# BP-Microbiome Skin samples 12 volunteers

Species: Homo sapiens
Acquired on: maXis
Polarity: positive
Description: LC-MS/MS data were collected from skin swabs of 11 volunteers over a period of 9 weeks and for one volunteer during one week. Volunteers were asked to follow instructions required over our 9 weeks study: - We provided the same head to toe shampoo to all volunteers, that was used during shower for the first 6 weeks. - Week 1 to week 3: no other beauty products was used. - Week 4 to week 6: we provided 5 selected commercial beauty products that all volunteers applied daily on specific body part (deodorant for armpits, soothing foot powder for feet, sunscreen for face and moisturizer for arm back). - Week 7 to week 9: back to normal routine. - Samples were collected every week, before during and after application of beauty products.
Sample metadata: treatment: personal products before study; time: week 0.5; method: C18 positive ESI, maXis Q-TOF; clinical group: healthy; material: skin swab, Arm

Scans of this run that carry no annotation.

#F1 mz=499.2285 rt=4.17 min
strong (>30%): 261.110 262.113
medium (5-30%): 89.060 101.058 125.875 149.101 158.964 239.947 260.133 271.087 297.160 332.210 364.257 371.030 400.918 426.276 434.235 449.263 463.187 481.251 497.203 497.234

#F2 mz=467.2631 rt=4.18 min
strong (>30%): 99.047 121.038 121.101 122.065 124.079 155.097 166.095 179.033 184.076 233.114 251.127 261.054 296.903 343.191 346.880 363.158 413.251 421.047 423.240 434.102 450.261 465.247

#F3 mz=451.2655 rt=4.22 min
strong (>30%): 111.079 449.241 451.264
medium (5-30%): 89.058 125.091 163.027 181.081 191.103 209.157 216.108 229.134 285.058 295.162 303.100 309.169 310.181 359.172 414.214 418.221 424.124 433.059 434.217

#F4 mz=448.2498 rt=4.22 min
strong (>30%): 139.070 140.073 160.058 171.105 189.112 194.083 209.154 227.131 237.021 245.139 268.954 277.037 289.141 306.004 313.217 333.131 333.171 335.177 413.270 414.224 428.870 431.217

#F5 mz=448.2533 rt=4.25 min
strong (>30%): 81.068 82.074 109.068 184.103 209.148 225.107 227.132 243.124 285.340 335.177 376.098 395.260 413.218 414.219 431.868
medium (5-30%): 205.122 228.134 261.106 309.138 322.356 414.252 431.217

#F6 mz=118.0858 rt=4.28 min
strong (>30%): 118.088
medium (5-30%): 114.223

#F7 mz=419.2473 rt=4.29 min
strong (>30%): 111.079 125.096 141.094 149.142 155.105 171.106 193.112 217.145 227.131 245.141 338.984 355.186 369.227 387.238 402.420
medium (5-30%): 192.075 276.124 331.193 384.737 385.236 405.242 417.223

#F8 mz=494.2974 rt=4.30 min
strong (>30%): 109.106 113.055 119.086 143.123 151.108 157.084 165.069 167.103 183.099 190.052 217.088 225.101 243.055 267.131 277.171 283.159 286.113 304.188 349.165 357.152 457.245 492.198

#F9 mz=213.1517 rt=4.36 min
strong (>30%): 195.118 213.152
medium (5-30%): 170.944 193.101 196.124

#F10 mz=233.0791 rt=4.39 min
strong (>30%): 122.105 125.095 187.058 193.062 198.044 233.077
medium (5-30%): 192.152 213.919

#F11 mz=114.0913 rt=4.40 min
strong (>30%): 114.092
medium (5-30%): 95.087

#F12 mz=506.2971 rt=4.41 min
strong (>30%): 177.122 179.104 209.125 211.183 226.960 244.125 245.140 253.121 263.211 265.145 273.156 301.167 311.092 313.122 355.223 358.314 391.166 422.227 439.057 459.292 471.258 493.195

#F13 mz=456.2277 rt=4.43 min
strong (>30%): 239.125
medium (5-30%): 111.045 117.124 123.975 133.097 183.137 195.092 195.115 197.111 212.097 213.094 240.130 242.101 245.133 253.178 267.135 285.119 317.166 396.187 406.145 417.237 454.291

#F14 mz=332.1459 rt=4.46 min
strong (>30%): 143.096 149.059 150.069 197.080 223.131 281.172 296.779
medium (5-30%): 105.035 114.091 141.813 144.114 167.073 171.100 181.121 251.943 273.195 279.195 289.137 291.119 292.769 297.163

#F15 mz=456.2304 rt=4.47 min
strong (>30%): 456.229
medium (5-30%): 99.045 109.102 150.185 167.111 187.131 211.096 215.022 269.130 281.072 320.172 338.164 365.879 366.271 375.220 387.252 396.215 405.221 420.256 422.268 424.235 437.210

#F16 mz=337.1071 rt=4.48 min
strong (>30%): 199.038 293.218 335.177 337.111
medium (5-30%): 111.115 113.072 231.018 234.126 290.088 319.280 320.941 321.172 333.120
weak (<5%): 238.781

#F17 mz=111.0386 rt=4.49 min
strong (>30%): 87.004 88.022 97.028 111.035
medium (5-30%): 99.013

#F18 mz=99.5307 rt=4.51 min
strong (>30%): 88.020 97.026 99.531

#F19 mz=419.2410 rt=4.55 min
strong (>30%): 127.071 139.108 149.023 161.091 193.153 199.066 203.131 215.124 238.809 280.982 281.168 319.219 323.986 362.241 369.260 382.821 399.304 401.181 401.251
medium (5-30%): 213.102 227.131 241.146

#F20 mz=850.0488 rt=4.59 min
strong (>30%): 147.117 164.080 213.130 215.069 227.053 233.083 235.902 271.093 280.129 284.136 344.112 350.090 359.202 398.244 538.335 633.300 642.327 676.010 689.004 714.215 799.779 808.006

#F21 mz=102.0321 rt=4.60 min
strong (>30%): 88.021 97.028

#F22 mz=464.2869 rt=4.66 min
strong (>30%): 109.064 111.119 151.110 171.100 189.108 191.101 195.178 203.126 217.143 218.919 219.143 227.131 241.146 245.142 249.104 259.157 314.975 360.877 384.234 411.235 429.237 464.290

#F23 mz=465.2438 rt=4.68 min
strong (>30%): 129.055 133.066 134.071 136.063 140.073 161.096 182.094 217.143 242.147 245.136 247.100 249.101 273.195 279.192 297.201 298.134 337.109 374.208 386.697 429.251 447.320 465.245

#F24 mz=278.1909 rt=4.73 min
strong (>30%): 80.948 113.099 156.012 218.111 225.015 229.061 233.129
medium (5-30%): 175.041 175.067 243.033 275.118

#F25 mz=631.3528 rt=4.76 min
strong (>30%): 80.055 121.070 133.085 141.127 175.120 177.110 200.128 261.144 284.180 287.146 303.263 343.309 343.906 365.273 383.054 409.196 417.213 423.240 539.295 557.352 562.884 628.357

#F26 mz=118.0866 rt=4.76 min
strong (>30%): 117.632 118.087
medium (5-30%): 118.466

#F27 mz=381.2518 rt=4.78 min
strong (>30%): 115.081 151.098 152.116 298.134 306.839 349.202 381.246
medium (5-30%): 186.002 231.054 250.084 313.213 319.152 323.256 325.189 363.298 365.233 379.224

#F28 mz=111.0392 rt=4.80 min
strong (>30%): 74.974 89.077 96.002 97.028 105.015 108.018 109.041

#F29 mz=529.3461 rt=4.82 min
strong (>30%): 529.349
medium (5-30%): 99.041 140.066 151.073 153.123 205.117 211.093 237.147 249.086 257.036 260.136 272.877 321.240 351.211 369.191 379.932 451.216 468.880 492.153 493.287 511.331 519.505

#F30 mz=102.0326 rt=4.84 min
strong (>30%): 79.019 88.022 97.024

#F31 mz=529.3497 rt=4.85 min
strong (>30%): 135.084 149.096 151.037 209.156 213.111 219.019 226.074 245.073 245.148 247.175 250.937 267.180 297.170 321.104 328.795 381.131 381.298 399.411 441.272 508.368 514.284 529.347

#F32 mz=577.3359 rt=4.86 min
strong (>30%): 89.058 125.031 133.090 144.075 189.111 221.143 227.126 228.132 291.166 362.847 387.185 387.212 400.230 401.214 401.256 403.306 419.250 515.362 557.319 559.329 575.381 577.341

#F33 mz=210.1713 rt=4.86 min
strong (>30%): 82.061 100.099 130.075 138.127 150.012 170.131 174.965 175.102 197.133 199.108 210.173
medium (5-30%): 165.148 193.117 195.117

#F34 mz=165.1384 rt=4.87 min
strong (>30%): 124.088 131.079 137.062 138.125 138.144
medium (5-30%): 146.005

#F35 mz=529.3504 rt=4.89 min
strong (>30%): 173.091 251.151 529.349
medium (5-30%): 93.066 111.045 146.092 163.106 164.947 181.036 196.085 209.114 233.190 277.007 283.185 298.148 299.161 311.836 335.122 493.323 495.290 497.247 511.331

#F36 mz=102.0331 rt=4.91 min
strong (>30%): 88.022 97.027

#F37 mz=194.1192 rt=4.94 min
strong (>30%): 133.088 177.109 194.118

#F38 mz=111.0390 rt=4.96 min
strong (>30%): 90.528 98.512 99.014 99.531 107.519 108.519 108.535
medium (5-30%): 97.524 99.789 100.194

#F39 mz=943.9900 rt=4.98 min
strong (>30%): 315.264 337.109 395.195 514.740 803.038 943.989
medium (5-30%): 159.112 245.139 313.185 375.154 483.263 526.209 620.310 626.286 708.288 733.049 852.645 863.068 873.536 884.534 894.554 942.344

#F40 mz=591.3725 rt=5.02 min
strong (>30%): 124.077 171.095 213.115 225.104 227.128 274.225 280.236 307.188 383.202 387.202 388.258 400.240 415.234 416.227 492.926 514.276 521.223 522.350 539.309 557.299 559.358 570.765

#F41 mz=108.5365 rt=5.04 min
strong (>30%): 77.002 98.512

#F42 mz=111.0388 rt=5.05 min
strong (>30%): 88.022 97.027 98.126 99.012 100.034 105.017
medium (5-30%): 100.103 108.016 111.041

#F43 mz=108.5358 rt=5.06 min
strong (>30%): 89.509 97.514 98.512
medium (5-30%): 99.505

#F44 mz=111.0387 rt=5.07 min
strong (>30%): 74.976 79.016 87.004 88.022 97.034 99.010
medium (5-30%): 87.044 99.136

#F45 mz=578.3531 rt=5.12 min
strong (>30%): 120.880 125.095 144.104 195.101 227.129 233.159 295.251 305.059 369.229 373.214 374.232 387.222 401.220 437.247 445.214 461.309 506.555 511.034 543.316 543.421 561.326 562.333

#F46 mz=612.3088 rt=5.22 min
strong (>30%): 118.084 132.987 134.110 137.092 185.130 197.133 223.069 228.944 233.072 312.131 349.964 367.181 401.201 423.224 433.341 460.136 520.044 553.295 567.266 591.356 610.338 612.304

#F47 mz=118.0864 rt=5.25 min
strong (>30%): 113.157 118.088
medium (5-30%): 84.796

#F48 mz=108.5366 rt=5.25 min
strong (>30%): 86.006 87.007 90.946 96.010

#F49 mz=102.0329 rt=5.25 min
strong (>30%): 78.986 79.021 88.024 89.025 97.029 99.999 100.033
medium (5-30%): 100.071

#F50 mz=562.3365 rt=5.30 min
strong (>30%): 123.115 135.118 177.115 181.121 227.125 256.169 294.960 307.184 309.695 313.122 370.234 455.224 461.134 489.383 498.516 505.321 507.495 527.318 528.391 543.273 559.340 560.342

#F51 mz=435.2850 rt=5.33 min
strong (>30%): 119.088 121.038 435.279
medium (5-30%): 137.134 141.063 178.166 181.076 183.147 201.150 245.198 279.241 280.898 307.222 324.211 345.242 376.125 389.285 417.271 417.347 420.814 433.220 433.261

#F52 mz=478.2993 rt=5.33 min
strong (>30%): 107.093 165.138 167.026 170.085 171.100 184.071 189.107 199.999 227.131 241.004 245.138 274.173 320.298 322.992 338.259 338.310 369.703 371.210 408.858 417.193 432.207 443.366

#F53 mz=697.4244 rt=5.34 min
strong (>30%): 123.113 143.108 167.080 169.091 206.046 227.167 291.132 357.922 360.975 368.206 379.213 421.291 439.236 452.298 529.305 619.350 629.114 635.979 651.138 693.457 694.352 697.428

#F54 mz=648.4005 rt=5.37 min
strong (>30%): 113.119 126.051 215.200 218.194 290.236 309.153 324.652 335.199 336.302 351.222 359.104 365.195 378.233 393.307 394.318 427.143 433.295 437.194 442.287 448.657 479.290 648.408

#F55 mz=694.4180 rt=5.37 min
strong (>30%): 107.051 127.116 209.114 231.139 243.176 249.217 268.258 303.191 331.204 335.303 372.337 393.308 425.296 453.267 459.748 463.293 470.828 489.225 503.334 550.367 662.874 679.250

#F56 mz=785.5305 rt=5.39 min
strong (>30%): 268.261 371.328
medium (5-30%): 89.976 186.156 189.108 267.186 269.268 290.247 335.315 344.245 365.245 372.331 393.311 423.285 437.188 454.092 473.191 493.129 579.265 659.429 753.498 755.136

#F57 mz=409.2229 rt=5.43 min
strong (>30%): 80.946 107.084 163.111 165.010 175.117 221.137 236.073 241.084 243.120 260.005 325.146 332.069 340.860 373.205 383.202 391.150 391.276 407.220 407.246 409.217
medium (5-30%): 227.131 273.192

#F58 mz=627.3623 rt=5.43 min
strong (>30%): 133.102 162.011 191.103 215.130 217.123 244.169 248.133 249.082 289.110 297.201 315.074 325.150 357.200 359.277 366.244 403.186 409.272 437.251 495.232 499.173 501.133 530.894

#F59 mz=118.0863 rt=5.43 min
strong (>30%): 118.085

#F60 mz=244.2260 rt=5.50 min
strong (>30%): 109.104 125.026 178.974 186.102 189.157 222.968 244.230
medium (5-30%): 226.215

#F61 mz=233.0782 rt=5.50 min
strong (>30%): 233.077
medium (5-30%): 80.946 214.990 215.086
weak (<5%): 195.070

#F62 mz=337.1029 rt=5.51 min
strong (>30%): 337.101
medium (5-30%): 114.093 140.078 175.138 193.120 219.099 259.063 268.866 318.999 319.194 320.282 321.247 335.188 335.213 335.333

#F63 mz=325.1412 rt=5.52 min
strong (>30%): 183.104 263.204 325.142
medium (5-30%): 142.938 199.030 262.753 269.077 285.283 289.219 291.017 299.161 307.184 309.229 323.188 323.221
